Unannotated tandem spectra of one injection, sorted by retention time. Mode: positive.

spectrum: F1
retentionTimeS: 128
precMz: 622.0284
masses: [223.092,250.921,255.842,330.938,361.959,442.152,455.992,459.019,466.772,478.990,509.816,530.821,533.087,537.592,539.994,541.013,558.009,622.026]
heights: [5,7,5,5,5,4,5,6,4,7,4,4,5,3,8,4,14,100]

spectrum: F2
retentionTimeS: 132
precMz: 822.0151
masses: [248.133,309.800,349.003,507.068,520.732,539.289,579.662,589.021,617.362,620.363,621.865,641.942,652.814,665.753,671.160,724.783,789.999,822.022]
heights: [39,49,40,33,44,37,36,46,43,37,33,30,33,60,29,29,29,100]

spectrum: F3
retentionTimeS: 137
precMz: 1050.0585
masses: [175.029,415.269,480.360,486.903,666.579,785.108,837.434,899.266,899.610,904.690,922.012,922.101,923.012,936.804,1002.416,1005.967,1011.941,1047.976]
heights: [10,8,13,9,8,10,11,7,9,11,100,15,22,7,7,8,8,9]

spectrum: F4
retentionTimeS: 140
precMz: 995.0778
masses: [265.914,284.119,368.968,413.289,453.438,609.994,626.815,634.586,665.786,696.902,754.847,780.242,786.694,794.698,810.480,862.669,922.006,923.004]
heights: [13,13,10,7,10,9,12,7,11,11,6,9,8,10,9,7,100,21]

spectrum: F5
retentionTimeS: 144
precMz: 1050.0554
masses: [251.117,433.493,520.908,568.458,591.827,615.874,625.971,711.660,763.844,838.441,922.009,923.018,944.630,1005.970,1013.935,1015.919,1040.958,1047.928]
heights: [10,14,11,8,11,15,8,9,16,8,100,20,8,18,7,7,12,9]

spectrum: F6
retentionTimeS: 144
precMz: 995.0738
masses: [175.035,413.261,417.899,440.772,452.947,541.224,600.941,678.835,684.793,750.764,762.902,810.904,824.673,861.199,922.012,923.013,923.096,980.981]
heights: [8,12,7,10,16,8,8,7,10,11,9,7,7,9,100,27,12,15]

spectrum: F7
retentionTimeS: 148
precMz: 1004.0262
masses: [333.199,429.365,456.382,476.854,478.891,614.846,657.928,688.956,794.003,800.639,845.935,870.896,922.015,943.988,944.104,944.996,945.173,947.012]
heights: [6,5,8,11,12,5,5,5,5,6,6,5,8,100,6,8,6,5]

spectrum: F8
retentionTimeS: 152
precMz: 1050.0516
masses: [439.916,461.321,644.793,670.873,720.807,736.026,740.017,799.081,817.858,825.223,830.602,854.568,867.957,922.012,943.998,1005.930,1005.991,1047.996]
heights: [12,15,11,10,14,16,10,19,10,16,12,10,10,100,16,16,18,38]

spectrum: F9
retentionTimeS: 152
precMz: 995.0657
masses: [410.372,522.516,526.996,534.766,612.676,612.849,676.744,682.063,760.683,789.955,798.205,800.709,804.864,881.863,902.943,922.010,923.052,992.227]
heights: [15,13,10,10,6,8,7,6,10,10,9,10,10,7,8,100,18,7]

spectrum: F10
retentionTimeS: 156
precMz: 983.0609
masses: [442.490,480.493,522.012,526.515,531.511,618.955,646.280,665.991,711.962,728.750,773.949,865.121,912.559,922.012,923.010,923.996,944.929,944.997]
heights: [7,6,8,6,6,6,8,8,6,6,7,7,6,100,25,10,8,10]

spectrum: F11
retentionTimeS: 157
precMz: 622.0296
masses: [320.750,323.188,357.235,369.970,414.900,414.979,425.898,446.987,447.063,476.990,477.991,479.003,498.856,540.000,550.111,558.007,566.159,622.032]
heights: [9,11,13,7,12,9,6,5,7,11,6,7,6,24,6,13,8,100]

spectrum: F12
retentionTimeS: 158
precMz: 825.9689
masses: [285.954,445.371,514.851,515.057,527.591,528.578,562.855,583.925,584.906,592.946,624.687,647.731,668.809,693.945,693.995,727.062,822.017,825.967]
heights: [6,5,7,6,7,5,6,6,7,6,9,6,8,8,6,6,18,100]

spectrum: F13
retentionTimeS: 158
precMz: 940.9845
masses: [354.019,378.799,390.374,396.487,417.979,424.468,424.990,451.482,498.486,507.519,588.814,654.961,696.923,708.695,708.836,789.999,853.141,902.981]
heights: [56,34,43,58,64,94,53,100,56,43,33,49,46,43,56,28,45,33]

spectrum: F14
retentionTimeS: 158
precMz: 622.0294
masses: [329.012,357.949,394.303,422.082,433.985,455.991,460.868,474.966,477.989,482.766,484.777,502.480,505.032,529.032,550.976,558.015,578.210,622.024]
heights: [7,9,6,5,7,5,7,8,11,5,6,12,6,9,7,5,7,100]

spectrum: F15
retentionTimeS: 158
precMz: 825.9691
masses: [257.069,337.906,346.102,445.424,511.369,535.009,541.808,576.999,586.885,601.885,608.241,625.677,661.944,696.847,714.914,804.843,823.371,825.971]
heights: [15,11,28,13,15,12,15,13,12,12,12,11,14,13,12,13,19,100]

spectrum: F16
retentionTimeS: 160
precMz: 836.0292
masses: [343.141,483.960,484.841,500.374,543.950,586.672,600.921,655.729,658.727,662.801,666.579,691.543,721.153,728.206,776.912,808.000,808.976,836.029]
heights: [12,11,11,17,13,13,14,17,11,12,12,17,12,10,17,100,24,56]

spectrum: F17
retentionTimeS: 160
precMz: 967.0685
masses: [407.914,419.835,454.487,528.002,535.916,590.944,598.548,610.757,636.127,650.653,672.465,742.756,749.844,758.923,802.969,833.674,922.011,943.974]
heights: [14,16,20,19,11,15,11,12,14,14,14,13,14,19,11,14,100,12]

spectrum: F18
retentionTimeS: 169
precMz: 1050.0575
masses: [173.077,458.907,491.358,539.656,564.968,588.524,616.667,680.779,717.196,722.837,748.624,754.638,922.007,995.927,1000.257,1006.012,1024.962,1047.975]
heights: [9,9,18,10,13,15,10,12,13,15,10,13,100,9,8,11,9,22]

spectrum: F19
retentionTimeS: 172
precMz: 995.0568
masses: [403.990,416.349,457.470,568.698,606.156,636.875,662.104,674.865,685.474,736.542,748.658,767.910,800.689,841.086,899.797,922.005,923.013,924.000]
heights: [15,14,13,11,10,13,7,7,8,9,8,10,7,8,15,100,31,19]

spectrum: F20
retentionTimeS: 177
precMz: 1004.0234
masses: [393.909,429.390,471.160,477.061,494.923,524.807,534.814,623.957,624.844,679.988,772.503,776.742,784.554,849.051,862.622,881.981,943.990,945.010]
heights: [18,13,11,11,11,16,14,17,13,10,11,12,12,18,12,14,100,26]

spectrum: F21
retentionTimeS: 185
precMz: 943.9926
masses: [283.098,424.513,434.755,451.507,480.472,502.755,537.544,588.764,644.796,666.734,677.975,753.920,797.107,891.820,901.997,903.975,941.064,943.998]
heights: [6,8,5,11,7,5,5,5,4,6,5,5,5,6,4,4,6,100]

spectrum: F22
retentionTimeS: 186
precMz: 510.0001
masses: [313.198,313.334,339.979,347.045,374.923,375.827,377.978,386.969,390.942,400.324,404.458,404.490,424.472,424.986,433.484,438.863,442.482,451.513]
heights: [33,31,62,33,33,44,54,53,32,36,47,31,54,56,62,39,100,46]

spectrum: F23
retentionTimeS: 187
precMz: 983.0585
masses: [239.093,253.142,285.998,369.017,386.983,597.485,621.021,705.705,714.762,731.862,770.110,888.627,922.007,922.144,923.009,943.992,944.180,944.997]
heights: [11,7,9,8,7,7,7,7,7,7,8,7,100,7,23,28,9,6]

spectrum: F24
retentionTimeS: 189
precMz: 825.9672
masses: [201.033,258.014,272.146,296.970,309.067,448.912,498.900,529.416,531.661,574.711,587.116,620.407,690.022,690.823,696.547,748.001,770.819,825.965]
heights: [9,8,6,8,8,9,7,8,7,8,7,8,7,7,6,8,6,100]

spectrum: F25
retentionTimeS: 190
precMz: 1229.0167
masses: [309.133,310.257,337.102,665.042,709.982,732.825,814.909,832.549,843.830,850.434,850.822,886.680,920.030,922.032,928.126,943.985,962.539,1228.999]
heights: [13,15,16,9,10,11,9,8,14,10,11,10,11,9,10,15,8,100]

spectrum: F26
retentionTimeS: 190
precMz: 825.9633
masses: [224.164,322.035,424.994,508.872,509.840,526.766,582.964,593.874,598.782,604.958,616.007,656.078,674.657,693.937,702.771,756.979,824.052,825.966]
heights: [10,11,8,7,8,8,8,8,8,8,9,9,9,12,8,9,8,100]

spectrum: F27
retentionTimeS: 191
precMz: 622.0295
masses: [304.937,318.966,339.872,383.066,396.108,405.021,411.987,415.020,420.822,458.884,467.126,475.992,477.991,507.808,540.005,558.016,558.972,622.031]
heights: [5,5,5,6,6,4,5,5,5,6,4,5,5,5,13,10,5,100]

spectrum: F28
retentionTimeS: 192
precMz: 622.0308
masses: [183.091,238.096,255.079,344.198,392.979,410.913,415.967,417.861,432.815,452.878,455.981,477.988,483.061,486.266,522.993,540.001,558.025,622.027]
heights: [6,5,7,6,7,6,6,9,5,6,15,8,7,7,7,8,10,100]

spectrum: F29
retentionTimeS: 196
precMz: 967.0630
masses: [216.061,424.475,456.893,486.496,514.886,520.738,548.613,629.805,630.041,639.727,702.759,708.662,738.786,741.726,782.117,922.004,922.083,923.021]
heights: [16,14,19,19,24,15,16,13,15,15,28,17,13,13,14,100,19,14]

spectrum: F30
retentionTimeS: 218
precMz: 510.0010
masses: [190.993,293.185,330.968,339.974,371.080,381.378,386.470,395.481,395.990,404.927,406.985,414.980,424.472,430.954,433.476,433.974,442.476,451.481]
heights: [54,63,40,55,58,46,49,100,68,41,44,53,40,38,50,45,54,75]

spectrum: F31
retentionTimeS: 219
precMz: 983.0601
masses: [337.093,351.254,412.013,558.764,596.639,599.950,644.504,701.932,776.700,790.797,792.831,823.387,921.888,922.010,923.038,925.049,943.993,981.000]
heights: [8,10,9,7,7,8,11,8,9,10,9,8,8,100,21,8,25,8]

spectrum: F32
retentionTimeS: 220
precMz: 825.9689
masses: [219.062,260.996,295.015,322.963,365.099,464.877,474.193,486.786,504.907,566.113,579.861,582.502,652.241,688.284,693.998,719.425,824.029,825.961]
heights: [14,12,26,14,11,11,20,19,11,15,12,16,21,15,14,15,20,100]

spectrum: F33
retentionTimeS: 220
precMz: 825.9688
masses: [302.931,376.731,451.352,504.896,526.833,538.450,594.805,612.575,636.904,666.839,689.991,705.251,712.402,751.300,759.149,822.021,823.018,825.961]
heights: [8,11,12,8,9,13,9,9,9,8,8,12,18,8,10,41,10,100]

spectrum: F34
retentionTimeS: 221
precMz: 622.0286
masses: [262.998,373.918,402.448,413.962,416.947,417.927,433.485,448.691,477.987,483.128,487.921,489.219,489.489,529.848,539.991,558.029,559.012,622.027]
heights: [7,8,10,9,8,8,10,10,7,10,8,8,9,7,10,11,9,100]

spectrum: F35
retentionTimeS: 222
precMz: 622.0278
masses: [233.116,244.882,274.934,291.938,320.046,332.224,348.824,357.435,393.973,406.828,430.929,446.002,465.006,491.884,540.007,558.016,603.285,622.029]
heights: [6,9,8,7,7,6,10,6,7,7,7,6,7,8,17,8,8,100]

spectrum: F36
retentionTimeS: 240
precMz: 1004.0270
masses: [194.120,233.073,304.997,433.068,489.470,530.925,665.896,692.729,692.804,717.855,789.833,796.794,811.734,847.016,922.015,943.996,944.979,945.044]
heights: [8,7,7,8,7,5,7,6,6,6,5,5,7,6,16,100,18,13]

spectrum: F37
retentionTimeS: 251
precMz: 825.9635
masses: [322.886,353.000,415.270,433.087,435.343,437.902,448.755,470.916,545.079,614.122,625.864,629.573,677.989,693.952,716.466,822.006,823.017,825.961]
heights: [10,14,11,9,18,11,9,10,12,13,10,10,14,9,14,20,13,100]

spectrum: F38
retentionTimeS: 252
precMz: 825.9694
masses: [210.005,272.004,334.859,407.064,488.782,493.812,500.408,525.787,548.914,564.952,588.782,601.050,646.790,672.876,696.949,708.999,822.017,825.959]
heights: [11,19,15,14,12,11,19,12,10,11,10,12,14,14,17,15,24,100]

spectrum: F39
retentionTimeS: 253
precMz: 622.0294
masses: [242.920,252.080,355.217,359.200,371.007,400.969,420.949,423.936,436.924,459.036,459.895,462.050,474.805,489.013,539.873,539.995,590.933,622.027]
heights: [7,11,6,11,9,6,8,8,7,11,8,12,7,10,9,19,7,100]

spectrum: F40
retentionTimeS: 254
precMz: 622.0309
masses: [232.963,316.982,371.955,393.977,404.084,413.981,424.470,427.479,442.961,453.952,488.869,504.817,514.807,540.002,549.898,574.213,616.776,622.025]
heights: [9,7,13,6,8,10,10,15,8,13,10,14,9,8,8,8,10,100]

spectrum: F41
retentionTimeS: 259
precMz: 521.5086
masses: [245.015,246.953,248.914,300.986,311.909,328.025,331.102,333.141,339.976,356.961,376.868,395.482,398.322,430.477,433.483,433.938,451.943,495.177]
heights: [59,68,68,79,47,73,90,100,83,63,71,62,55,64,51,82,53,66]

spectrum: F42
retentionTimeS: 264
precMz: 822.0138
masses: [207.213,266.877,364.894,480.983,583.276,616.663,621.114,644.896,650.828,668.769,675.782,678.895,679.085,687.419,689.986,694.917,708.882,822.022]
heights: [32,26,45,29,25,22,24,33,28,23,36,26,25,23,30,37,23,100]

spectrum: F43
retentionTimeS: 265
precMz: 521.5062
masses: [196.918,198.895,209.110,239.133,280.986,346.876,386.977,395.481,404.491,424.429,424.470,426.983,433.488,433.973,442.487,474.922,479.170,498.481]
heights: [41,37,38,41,36,59,38,100,57,38,69,39,48,38,42,47,34,64]

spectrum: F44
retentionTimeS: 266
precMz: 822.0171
masses: [201.023,255.010,265.088,307.825,337.215,538.656,539.015,539.942,545.054,576.829,603.711,628.586,636.960,654.999,707.025,781.004,798.613,822.008]
heights: [23,28,18,16,24,19,16,22,21,18,35,18,16,17,21,21,20,100]

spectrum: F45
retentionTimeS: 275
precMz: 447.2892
masses: [179.029,249.017,304.992,314.831,318.167,334.249,365.017,384.891,389.908,394.158,411.208,412.286,428.845,445.087,447.295]
heights: [18,12,13,9,13,14,16,9,25,13,8,12,9,18,100]

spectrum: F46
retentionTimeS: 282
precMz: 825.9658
masses: [176.875,223.025,234.084,389.115,459.019,515.938,523.506,539.979,638.099,650.597,679.493,693.944,695.000,697.050,767.980,789.156,822.028,825.969]
heights: [7,9,10,7,7,7,15,7,8,10,11,7,10,8,9,8,11,100]

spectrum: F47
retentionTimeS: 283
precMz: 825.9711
masses: [271.136,287.035,315.044,340.996,419.903,448.787,472.910,581.935,596.884,597.952,624.939,656.718,690.959,702.056,722.092,730.160,736.707,751.235]
heights: [80,67,82,82,94,71,60,75,63,91,73,67,57,100,61,68,78,57]

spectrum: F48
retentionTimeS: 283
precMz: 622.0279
masses: [319.881,338.898,343.181,351.005,411.003,420.868,425.060,431.884,435.013,460.954,478.002,479.953,492.503,525.886,540.008,558.019,560.854,622.025]
heights: [10,9,12,12,9,9,10,14,15,12,10,9,11,14,20,16,9,100]

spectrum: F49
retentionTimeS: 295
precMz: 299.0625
masses: [170.929,176.982,246.072,251.079,253.105,265.013,265.040,266.028,267.024,268.022,281.050,282.046,282.077,283.029,285.023,286.036,297.100,299.060]
heights: [14,13,13,17,16,49,12,16,26,15,63,9,9,81,8,13,21,100]

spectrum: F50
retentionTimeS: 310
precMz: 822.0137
masses: [222.915,314.997,379.210,451.958,474.956,488.668,516.056,531.006,545.959,558.007,578.941,583.854,645.670,650.592,664.991,687.924,702.650,790.043]
heights: [63,69,65,76,69,80,65,89,82,72,73,71,97,100,79,79,91,61]

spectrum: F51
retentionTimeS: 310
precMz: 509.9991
masses: [261.039,337.031,339.985,346.927,376.992,378.873,386.999,392.911,395.484,412.860,424.486,424.967,431.009,432.799,433.944,442.483,451.491,499.493]
heights: [28,38,35,26,34,24,24,34,100,26,58,33,27,23,33,36,41,29]

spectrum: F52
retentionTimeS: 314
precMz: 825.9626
masses: [205.062,296.062,472.736,492.055,497.078,503.772,546.877,610.980,617.800,626.994,644.938,649.057,680.704,694.013,790.965,822.027,823.105,825.968]
heights: [12,9,10,12,12,13,9,9,10,10,10,10,12,9,14,14,15,100]

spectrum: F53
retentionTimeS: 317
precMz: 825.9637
masses: [301.139,313.010,389.032,446.837,461.959,468.113,516.892,524.749,582.052,584.693,651.347,695.803,723.005,749.021,791.449,822.008,823.060,825.972]
heights: [9,9,9,9,11,8,8,11,10,13,8,10,12,14,10,26,8,100]

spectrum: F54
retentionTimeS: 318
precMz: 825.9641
masses: [328.180,379.021,403.003,414.688,435.718,531.005,535.098,563.030,566.774,582.669,655.015,668.558,694.996,748.902,762.932,766.996,795.839,825.970]
heights: [14,10,10,15,17,17,17,16,12,13,10,13,11,15,10,11,10,100]

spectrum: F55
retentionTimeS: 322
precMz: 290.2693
masses: [202.106,206.901,229.071,235.009,242.250,243.249,244.254,248.905,269.138]
heights: [7,7,9,8,100,13,10,3,6]

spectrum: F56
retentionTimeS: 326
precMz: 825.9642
masses: [321.901,418.867,501.052,502.764,572.813,606.634,609.112,620.725,622.987,656.033,667.057,693.021,693.982,702.078,742.899,782.482,823.032,825.967]
heights: [8,9,7,7,6,7,7,8,8,10,8,7,10,10,7,8,7,100]

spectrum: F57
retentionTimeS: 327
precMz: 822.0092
masses: [224.911,263.908,283.912,360.861,395.197,425.965,433.060,478.077,499.322,553.030,570.620,586.617,605.146,636.999,657.329,674.873,708.954,734.916]
heights: [95,100,79,77,73,74,62,70,88,97,61,69,91,75,70,62,63,79]

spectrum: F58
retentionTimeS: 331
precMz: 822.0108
masses: [238.932,257.932,339.216,444.987,485.224,532.770,588.646,593.075,618.800,624.838,631.034,645.129,658.967,711.016,744.018,745.048,748.967,822.010]
heights: [26,23,22,39,25,25,22,22,44,19,30,20,19,26,26,23,32,100]

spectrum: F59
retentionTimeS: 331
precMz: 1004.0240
masses: [202.047,225.003,258.935,367.446,459.029,541.987,555.228,626.596,724.880,742.965,818.113,845.016,861.692,872.101,904.046,943.993,944.971,945.967]
heights: [20,13,29,16,17,14,13,14,13,13,22,22,15,16,22,100,19,13]

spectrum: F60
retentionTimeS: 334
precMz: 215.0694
masses: [212.108]
heights: [100]

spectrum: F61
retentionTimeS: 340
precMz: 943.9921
masses: [274.995,287.027,342.914,407.905,441.821,451.476,456.180,459.145,466.084,482.472,506.995,607.926,614.936,730.985,808.867,833.061,942.462,943.999]
heights: [7,7,9,7,16,9,7,7,8,9,7,7,8,7,8,10,7,100]

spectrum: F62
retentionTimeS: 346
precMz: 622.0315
masses: [228.923,232.936,332.933,357.237,357.940,360.300,385.017,393.964,457.897,475.992,494.493,515.239,525.313,536.960,538.865,540.012,551.490,622.033]
heights: [12,11,9,8,14,9,11,8,10,16,11,8,9,9,9,8,9,100]

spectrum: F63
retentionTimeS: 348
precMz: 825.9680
masses: [288.827,338.760,358.803,363.040,500.864,501.966,556.991,564.075,564.828,570.301,616.017,692.827,722.913,725.059,730.140,766.935,803.956,825.972]
heights: [13,12,12,14,16,9,12,11,13,12,10,16,12,9,11,11,11,100]

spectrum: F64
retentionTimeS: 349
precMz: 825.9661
masses: [294.957,358.917,417.300,421.813,423.124,426.011,451.076,510.179,512.038,549.777,579.753,582.904,594.566,616.772,627.075,675.039,788.987,793.278]
heights: [80,90,73,73,63,98,64,86,91,61,100,82,79,89,69,71,72,71]

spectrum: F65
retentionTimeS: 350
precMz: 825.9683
masses: [278.934,314.297,448.856,470.893,485.123,496.110,590.558,623.824,661.765,679.640,717.216,729.253,732.974,748.941,787.519,807.925,821.992,825.957]
heights: [13,13,11,9,18,14,10,11,11,10,11,15,13,11,10,12,10,100]

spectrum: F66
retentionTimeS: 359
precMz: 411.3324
masses: [173.119,219.210,283.203,308.296,321.887,323.141,334.291,340.831,351.301,352.286,353.298,355.214,370.762,371.181,377.201,387.032,394.312,411.335]
heights: [13,7,10,13,7,11,22,6,9,78,11,19,9,7,12,10,30,100]

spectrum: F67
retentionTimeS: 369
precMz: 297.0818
masses: [225.042,226.040,227.035,229.001,247.010,248.991,250.986,255.119,265.019,266.021,266.999,267.997,268.986,281.051,282.051,283.031,284.027,285.028]
heights: [11,3,4,5,3,6,5,3,39,4,45,14,5,29,7,100,19,10]

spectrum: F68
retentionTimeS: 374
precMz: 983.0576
masses: [209.009,221.075,333.013,437.113,468.893,563.001,590.090,616.960,747.241,756.620,761.052,793.999,835.005,840.144,883.026,922.013,922.992,943.999]
heights: [12,9,10,10,10,9,12,9,10,10,9,10,10,10,12,100,25,11]

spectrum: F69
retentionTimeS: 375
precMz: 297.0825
masses: [175.958,207.175,215.200,228.998,236.169,242.143,249.215,262.044,265.015,266.024,267.004,267.994,281.049,282.044,282.133,283.035,284.029,286.033]
heights: [34,34,58,47,61,29,48,81,49,70,64,49,56,94,25,100,54,51]

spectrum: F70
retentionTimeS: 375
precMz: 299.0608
masses: [180.106,184.832,219.210,225.046,226.037,240.056,248.016,253.093,263.199,265.022,281.055,282.044,283.027,284.044,285.030,288.845,291.059,299.061]
heights: [17,17,13,9,10,13,9,10,10,15,20,8,27,20,11,13,9,100]

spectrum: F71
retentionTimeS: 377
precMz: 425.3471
masses: [175.120,197.028,251.142,251.234,296.192,315.881,316.823,322.316,323.305,327.000,366.295,392.695,405.166,408.323,408.348,409.332,410.327,425.345]
heights: [30,6,5,5,7,7,5,9,5,6,25,6,7,5,5,7,5,100]

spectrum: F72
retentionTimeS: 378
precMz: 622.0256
masses: [252.800,263.857,319.005,354.936,365.103,369.958,403.964,413.981,430.252,462.809,466.811,475.995,477.976,533.192,538.021,540.010,558.002,622.030]
heights: [9,15,15,10,11,11,14,22,13,11,10,10,16,9,11,34,10,100]

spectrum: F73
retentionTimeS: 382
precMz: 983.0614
masses: [264.136,286.048,299.872,322.997,337.004,377.271,445.492,564.828,735.686,737.746,746.782,760.820,801.886,840.973,852.651,922.008,922.577,923.074]
heights: [13,17,25,19,13,13,20,16,17,14,15,12,12,18,20,100,12,14]

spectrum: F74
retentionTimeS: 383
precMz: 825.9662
masses: [198.971,328.033,392.953,464.848,504.785,540.063,575.499,606.059,627.217,628.730,644.989,683.164,687.559,696.095,747.272,803.032,822.023,825.966]
heights: [19,24,18,14,14,15,13,22,22,15,13,24,18,14,22,15,24,100]

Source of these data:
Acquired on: maXis
Run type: blank
Method: C18 reversed phase, ESI, maXis Q-TOF
Dataset: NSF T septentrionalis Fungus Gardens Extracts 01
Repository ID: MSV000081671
